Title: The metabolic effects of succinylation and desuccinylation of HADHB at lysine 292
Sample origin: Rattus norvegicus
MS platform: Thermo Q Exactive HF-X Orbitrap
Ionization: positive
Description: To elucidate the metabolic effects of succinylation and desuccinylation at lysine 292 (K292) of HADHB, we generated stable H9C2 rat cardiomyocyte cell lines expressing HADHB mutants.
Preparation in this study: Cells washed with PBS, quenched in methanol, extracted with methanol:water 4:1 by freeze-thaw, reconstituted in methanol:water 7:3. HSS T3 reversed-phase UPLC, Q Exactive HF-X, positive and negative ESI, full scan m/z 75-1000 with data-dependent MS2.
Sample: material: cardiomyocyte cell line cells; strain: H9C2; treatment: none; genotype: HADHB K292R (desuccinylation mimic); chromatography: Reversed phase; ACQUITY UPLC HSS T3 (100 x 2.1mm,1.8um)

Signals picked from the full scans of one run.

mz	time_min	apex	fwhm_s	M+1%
93.0703	1.16	2.3e6	11	-
113.0399	1.17	8.0e6	5	-
113.0350	1.17	5.5e6	76	-
244.8161	1.17	4.7e6	5	-
137.0595	1.17	4.7e6	5	-
208.0638	1.17	3.8e6	4	-
322.1063	1.17	3.1e6	7	-
131.7056	1.17	2.9e6	7	-
426.9924	1.17	2.3e6	13	-
118.0652	1.18	6.7e6	7	-
85.0892	1.18	4.4e6	12	-
166.0659	1.18	4.0e6	5	-
132.5004	1.18	3.1e6	7	-
96.0374	1.18	2.5e6	8	-
193.0681	1.20	3.6e6	7	-
294.2278	1.20	3.3e6	8	-
92.1347	1.21	1.0e7	6	-
140.1429	1.21	9.7e6	6	-
161.1276	1.21	7.3e6	7	-
150.0269	1.21	3.0e6	109	-
410.2545	1.21	2.4e6	5	-
235.1696	1.21	2.4e6	32	-
87.0939	1.21	2.3e6	8	-
154.0843	1.22	6.2e6	4	-
239.1614	1.22	2.9e6	19	-
132.1205	1.23	5.4e6	7	-
112.1126	1.23	4.2e6	51	-
176.0660	1.23	2.8e6	4	-
196.9610	1.23	2.3e6	18	-
147.1129	1.25	7.4e6	108	-
262.9066	1.25	4.9e6	6	-
276.1442	1.25	3.0e6	10	-
126.0552	1.25	2.8e6	78	-
658.8904	1.25	2.1e6	19	-
173.1282	1.25	2.0e6	4	-
238.1478	1.25	2.0e6	5	-
294.1553	1.26	4.4e6	10	-
134.0447	1.26	2.5e6	25	-
80.9485	1.26	1.4e6	14	-
172.9568	1.27	4.2e6	21	-
